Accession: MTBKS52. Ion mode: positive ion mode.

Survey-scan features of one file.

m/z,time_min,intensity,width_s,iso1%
528.250,11.51,2.2e1,4,-
982.541,11.51,1.9e1,7,-
560.179,11.51,1.8e1,4,-
403.156,11.51,1.1e1,4,-
1013.551,11.51,1.0e1,6,-
453.232,11.51,1.0e1,3,-
470.235,11.52,2.7e1,6,-
100.016,11.52,9.1e0,5,-
507.268,11.53,4.4e1,4,-
141.961,11.53,3.4e1,9,-
543.315,11.53,2.5e1,6,-
140.996,11.53,1.4e1,7,-
452.242,11.54,3.8e1,4,-
619.252,11.54,1.4e1,6,-
508.283,11.55,1.4e1,6,-
101.071,11.55,1.1e1,6,-
412.208,11.56,3.0e1,7,-
184.984,11.56,2.4e1,5,-
184.991,11.57,2.8e1,7,-
241.884,11.57,1.2e1,7,-
309.218,11.58,1.1e1,3,-
287.128,11.58,9.1e0,5,-
115.965,11.59,3.4e1,5,-
413.208,11.59,1.3e1,7,-
100.012,11.59,1.2e1,7,-
636.199,11.59,1.2e1,6,-
159.972,11.59,1.1e1,2,-
546.358,11.59,1.2e1,6,-
602.283,11.59,1.0e1,6,-
140.997,11.60,2.2e1,19,-
286.120,11.60,1.4e1,6,-
532.348,11.61,4.1e1,5,40
635.210,11.61,3.2e1,8,-
633.204,11.61,2.1e1,6,-
497.309,11.62,3.1e1,4,-
113.015,11.62,1.9e1,24,-
309.208,11.62,1.9e1,3,-
617.245,11.62,1.0e1,6,-
569.239,11.63,2.4e1,8,-
165.988,11.63,1.4e1,7,-
128.956,11.64,2.6e1,4,-
543.270,11.64,2.3e1,3,49
143.961,11.64,2.2e1,17,-
581.284,11.64,1.0e1,5,-
269.177,11.64,9.1e0,8,-
153.987,11.64,9.6e0,5,-
223.992,11.65,1.0e1,12,-
243.889,11.66,9.1e0,7,-
597.315,11.68,4.5e1,6,-
184.986,11.68,3.4e1,10,-
125.962,11.69,1.1e1,3,-
619.290,11.70,2.7e1,9,-
651.227,11.70,1.2e1,2,-
141.960,11.70,4.2e1,10,-
115.969,11.70,2.6e1,5,-
598.305,11.70,1.5e1,5,-
154.994,11.71,1.3e1,6,-
111.518,11.72,2.2e1,10,-
338.285,11.72,1.7e1,4,-
597.304,11.73,4.1e1,8,-
332.326,11.75,1.2e1,5,-
223.992,11.75,1.0e1,5,-
110.018,11.77,3.3e1,68,-
243.885,11.79,1.1e1,7,-
335.158,11.80,1.1e1,7,-
1103.815,11.81,9.1e0,7,-
165.987,11.82,1.4e1,3,-
141.958,11.83,3.8e1,6,-
145.958,11.83,1.2e1,6,-
143.962,11.84,3.1e1,20,-
125.968,11.86,1.0e1,4,-
110.518,11.86,1.0e1,3,-
112.517,11.87,2.0e1,5,-
144.987,11.87,1.1e1,12,-
141.961,11.89,3.7e1,6,-
186.965,11.89,3.1e1,7,-
223.987,11.89,1.2e1,3,-
529.258,11.90,2.6e1,5,-
507.280,11.90,2.3e1,7,-
111.984,11.90,1.1e1,6,-
128.952,11.91,2.1e1,19,-
241.891,11.92,1.7e1,4,-
490.269,11.92,1.4e1,5,-
140.994,11.93,2.1e1,14,-
471.241,11.93,2.0e1,4,-
182.975,11.94,2.5e1,3,-
169.982,11.94,9.8e0,3,-
117.962,11.95,1.1e1,22,-
139.025,11.96,1.1e1,6,-
261.216,11.96,1.0e1,4,-
433.234,11.97,1.9e1,5,-
455.216,11.97,1.2e1,4,-
156.986,11.98,1.3e1,4,-
145.954,11.98,1.3e1,4,-
445.310,12.00,1.4e1,3,-
484.388,12.01,1.0e1,3,-
484.388,12.02,1.0e1,3,-
137.966,12.03,1.3e1,7,-
138.977,12.03,1.1e1,5,-
142.991,12.03,1.0e1,5,-
141.965,12.06,4.1e1,4,-
165.994,12.06,1.3e1,4,-
423.331,12.06,1.1e1,4,-
112.961,12.06,9.1e0,4,-
184.989,12.07,4.4e1,15,-
401.291,12.07,4.2e1,4,-
366.324,12.07,1.0e1,7,-
335.272,12.08,3.6e1,4,-
357.265,12.08,3.4e1,5,29
186.988,12.08,1.9e1,7,-
243.894,12.08,1.1e1,6,-
410.350,12.08,9.1e0,3,-
141.961,12.09,4.1e1,4,-
130.969,12.09,1.9e1,6,-
141.984,12.10,1.9e1,3,-
186.958,12.11,2.4e1,6,-
456.301,12.12,1.4e1,6,-
223.989,12.13,1.5e1,5,-
140.959,12.13,9.1e0,5,-
111.981,12.14,1.5e1,4,-
277.184,12.15,4.8e1,6,-
113.968,12.15,3.4e1,6,-
182.974,12.16,2.8e1,5,-
597.303,12.16,2.1e1,6,-
165.986,12.16,1.6e1,4,-
297.136,12.19,9.3e0,5,-
158.963,12.20,4.2e1,6,-
156.981,12.20,1.4e1,6,-
297.144,12.20,1.4e1,6,-
125.965,12.20,9.5e0,3,-
480.312,12.20,8.6e0,5,-
115.966,12.22,3.3e1,33,-
141.960,12.23,4.1e1,8,-
159.967,12.23,1.0e1,7,-
598.307,12.24,9.4e0,4,-
128.955,12.24,1.7e1,5,-
100.012,12.24,1.4e1,3,-
384.311,12.25,2.3e1,4,-
362.239,12.25,1.4e1,3,-
130.971,12.29,1.6e1,8,-
138.968,12.29,1.0e1,2,-
241.887,12.30,1.8e1,8,-
186.963,12.30,3.1e1,5,-
223.992,12.33,1.6e1,5,-
142.994,12.34,1.4e1,12,-
144.988,12.35,1.4e1,4,-
433.241,12.35,1.6e1,8,-
145.960,12.35,1.2e1,5,-
156.991,12.36,1.5e1,5,-
165.986,12.36,1.4e1,6,-
100.011,12.37,1.5e1,4,-
137.962,12.37,1.2e1,3,-
433.231,12.37,1.1e1,4,-
340.371,12.40,1.4e1,6,-
141.962,12.41,4.5e1,9,-
140.996,12.42,2.4e1,20,-
165.991,12.42,1.6e1,7,-
101.069,12.42,1.2e1,7,-
182.965,12.44,2.6e1,5,-
137.969,12.44,1.0e1,6,-
313.915,12.44,9.1e0,5,-
182.970,12.45,2.6e1,5,-
335.259,12.46,2.5e1,6,-
112.518,12.46,2.4e1,22,-
128.954,12.46,2.2e1,5,-
284.910,12.47,1.0e1,4,-
154.993,12.48,1.4e1,5,-
169.979,12.48,9.2e0,3,-
143.961,12.49,3.0e1,31,-
101.074,12.49,1.0e1,6,-
130.967,12.50,1.2e1,17,-
223.992,12.51,1.8e1,4,-
125.963,12.52,1.0e1,3,-
340.361,12.52,2.2e1,7,-
128.951,12.54,2.2e1,4,-
523.367,12.55,4.7e1,6,-
241.884,12.55,2.0e1,5,-
101.069,12.55,1.3e1,8,-
184.990,12.56,3.9e1,8,-
141.988,12.58,3.0e1,8,-
156.990,12.58,1.3e1,6,-
144.986,12.58,9.1e0,4,-
223.991,12.59,1.9e1,11,-
145.960,12.60,1.7e1,4,-
142.996,12.60,1.3e1,7,-
141.962,12.61,3.2e1,6,-
149.026,12.62,3.4e1,9,-
112.516,12.62,2.4e1,8,-
156.995,12.62,1.4e1,4,-
301.150,12.63,2.4e1,3,-
128.954,12.63,1.7e1,7,-
115.967,12.67,3.4e1,10,-
140.997,12.68,2.7e1,11,-
117.963,12.68,1.6e1,6,-
145.957,12.68,1.5e1,14,-
101.509,12.68,1.0e1,3,-
284.913,12.70,1.1e1,5,-
128.952,12.71,1.7e1,4,-
184.991,12.72,4.6e1,4,-
243.891,12.72,1.8e1,5,-
114.015,12.72,1.1e1,7,-
143.964,12.73,3.4e1,11,-
340.359,12.73,2.8e1,7,-
182.968,12.73,2.8e1,4,-
165.991,12.74,1.8e1,7,-
128.955,12.74,2.0e1,3,-
101.070,12.74,1.3e1,3,-
101.008,12.77,9.1e0,4,-
142.993,12.79,1.6e1,6,-
313.907,12.79,1.0e1,4,-
140.960,12.79,1.4e1,6,-
158.966,12.82,3.5e1,11,-
182.971,12.83,3.4e1,3,-
165.984,12.84,2.2e1,4,-
100.012,12.84,2.1e1,16,-
335.266,12.84,1.6e1,7,-
186.984,12.85,3.0e1,4,-
243.891,12.85,2.5e1,6,-
313.902,12.85,1.2e1,4,-
115.966,12.87,3.0e1,16,-
141.959,12.88,3.6e1,5,14
140.998,12.88,2.5e1,5,-
335.259,12.88,1.9e1,5,-
245.879,12.88,1.4e1,4,-
140.949,12.88,9.1e0,5,-
165.990,12.89,2.1e1,3,-
138.973,12.90,1.4e1,4,-
137.968,12.90,1.6e1,7,-
491.273,12.90,1.4e1,6,-
140.994,12.91,3.1e1,5,-
509.294,12.91,2.3e1,6,-
100.011,12.91,1.4e1,4,-
338.283,12.92,2.7e1,7,30
340.359,12.93,2.4e1,7,-
532.286,12.93,1.2e1,5,-
563.213,12.93,1.0e1,9,-
531.266,12.94,3.7e1,3,-
335.262,12.95,1.4e1,5,-
473.278,12.95,1.1e1,5,-
113.015,12.96,2.7e1,24,-
117.963,12.96,1.5e1,7,-
140.999,12.96,2.8e1,7,-
531.273,12.97,3.5e1,5,-
509.289,12.98,3.2e1,6,-
165.986,12.98,1.7e1,4,-
102.034,12.98,9.1e0,4,-
186.978,12.99,3.2e1,3,-
182.971,13.01,3.9e1,6,-
143.962,13.01,4.8e1,30,-
465.220,13.01,1.0e1,5,70
113.018,13.02,2.5e1,3,-
340.355,13.02,1.7e1,10,-
531.408,13.03,2.0e1,6,-
532.410,13.03,1.6e1,3,-
895.505,13.03,1.4e1,10,-
113.966,13.04,2.6e1,36,-
711.475,13.05,1.8e1,3,-
100.010,13.05,1.0e1,5,-
100.958,13.05,9.1e0,7,-
158.965,13.08,3.1e1,13,-
186.983,13.08,3.1e1,4,-
165.989,13.10,1.9e1,13,-
141.959,13.11,3.5e1,11,-
100.012,13.12,1.5e1,18,-
465.210,13.12,1.3e1,7,-
154.968,13.12,1.9e1,9,-
145.959,13.13,1.7e1,14,-
223.993,13.16,2.1e1,13,-
113.015,13.17,2.9e1,21,-
101.007,13.18,1.0e1,7,-
130.966,13.18,1.0e1,9,-
112.966,13.18,9.1e0,6,-
241.885,13.19,2.7e1,3,-
156.989,13.19,1.1e1,7,-
115.967,13.20,3.2e1,17,-
186.979,13.21,3.4e1,6,-
101.072,13.21,1.9e1,5,-
182.964,13.22,3.7e1,13,-
178.994,13.23,1.4e1,13,-
145.955,13.23,1.6e1,5,-
137.969,13.23,1.2e1,4,-
141.988,13.25,2.6e1,12,-
142.991,13.26,1.8e1,12,-
149.025,13.26,1.0e1,6,-
139.024,13.28,1.3e1,7,-
140.958,13.28,1.0e1,3,-
337.278,13.29,4.8e1,7,-
100.012,13.29,1.5e1,18,-
243.886,13.30,2.9e1,15,-
137.964,13.30,9.1e0,4,-
165.985,13.31,1.9e1,5,-
101.070,13.31,1.5e1,9,-
435.252,13.32,1.5e1,5,-
128.954,13.32,1.4e1,11,-
186.985,13.33,3.1e1,7,-
338.286,13.34,1.1e1,3,-
143.961,13.35,4.5e1,17,-
223.987,13.35,2.3e1,5,-
182.967,13.36,3.5e1,5,-
245.879,13.36,2.2e1,4,-
126.974,13.37,9.1e0,6,-
353.271,13.38,1.2e1,3,-
142.992,13.39,2.0e1,6,-
178.991,13.39,9.1e0,3,-
185.992,13.40,9.1e0,5,-
141.963,13.41,3.8e1,13,-
165.989,13.41,1.7e1,5,-
101.508,13.41,1.1e1,9,-
128.955,13.41,1.0e1,4,-
182.965,13.44,3.5e1,14,-
223.987,13.45,2.2e1,10,-
286.909,13.45,1.1e1,4,-
182.970,13.45,3.4e1,9,-
125.969,13.45,1.0e1,3,-
290.607,13.48,1.5e1,4,-
101.506,13.50,1.5e1,3,-
111.519,13.50,4.8e1,4,-
540.195,13.50,1.1e1,4,-
536.192,13.50,1.1e1,4,-
100.013,13.53,1.5e1,11,-
101.009,13.53,9.1e0,8,-
141.986,13.55,3.6e1,10,-
284.910,13.55,2.1e1,4,-
448.267,13.55,1.9e1,6,-
245.879,13.55,1.9e1,4,-
304.982,13.55,1.3e1,4,-
448.249,13.56,1.9e1,5,-
101.071,13.56,1.9e1,5,-
140.999,13.56,3.2e1,7,-
158.966,13.56,2.6e1,4,-
114.014,13.57,1.3e1,10,-
101.013,13.57,9.1e0,5,-
149.026,13.58,9.1e0,7,-
186.986,13.59,2.7e1,4,-
1021.466,13.59,1.3e1,5,46
290.611,13.60,3.5e1,14,-
509.291,13.60,2.0e1,4,-
256.917,13.60,1.2e1,5,-
987.525,13.60,1.1e1,5,-
483.274,13.61,4.2e1,12,-
491.288,13.61,2.6e1,6,-
165.989,13.61,2.4e1,11,-
143.960,13.61,4.2e1,4,-
537.184,13.61,2.7e1,5,-
639.137,13.61,1.5e1,6,-
243.887,13.62,3.0e1,11,-
145.957,13.62,1.7e1,6,-
541.192,13.63,3.6e1,13,-
223.992,13.63,2.5e1,7,-
291.609,13.63,1.7e1,5,-
639.128,13.64,2.4e1,3,-
511.229,13.64,1.2e1,3,-
542.186,13.64,1.2e1,8,-
966.586,13.64,1.1e1,5,-
965.547,13.65,2.6e1,7,-
509.280,13.65,1.4e1,4,-
580.219,13.65,1.2e1,6,-
270.604,13.65,1.2e1,5,-
291.609,13.66,1.7e1,5,-
245.872,13.66,1.2e1,4,-
313.907,13.67,1.6e1,6,-
578.190,13.67,1.4e1,3,-
270.099,13.67,2.6e1,6,-
101.069,13.67,1.4e1,4,-
113.016,13.68,3.3e1,27,-
182.966,13.68,3.2e1,3,-
484.274,13.68,1.3e1,6,-
142.992,13.69,2.1e1,8,-
137.969,13.70,1.3e1,6,-
145.957,13.72,2.1e1,10,-
113.968,13.72,1.9e1,7,-
538.191,13.72,9.1e0,5,-
483.277,13.72,2.5e1,3,-
101.072,13.73,1.6e1,4,-
186.981,13.74,3.3e1,13,-
113.963,13.74,2.1e1,7,-
101.506,13.76,1.1e1,9,-
140.996,13.78,3.8e1,12,-
142.989,13.78,2.0e1,6,-
243.887,13.78,4.4e1,6,-
182.968,13.78,3.8e1,6,-
113.015,13.78,3.3e1,6,-
178.992,13.78,1.2e1,10,-
417.252,13.79,1.4e1,5,-
223.992,13.81,2.6e1,10,-
113.967,13.81,2.4e1,3,-
243.884,13.82,2.8e1,4,-
117.958,13.82,1.1e1,4,-
223.989,13.83,2.5e1,6,-
115.964,13.83,2.5e1,4,-
101.071,13.83,2.1e1,7,-
282.916,13.83,9.1e0,3,-
141.986,13.85,4.2e1,23,-
141.960,13.85,3.0e1,6,-
101.008,13.85,1.1e1,2,-
457.233,13.86,1.2e1,5,-
341.280,13.87,1.3e1,4,-
284.913,13.88,2.1e1,13,-
417.241,13.88,1.5e1,3,-
337.278,13.89,1.8e1,11,-
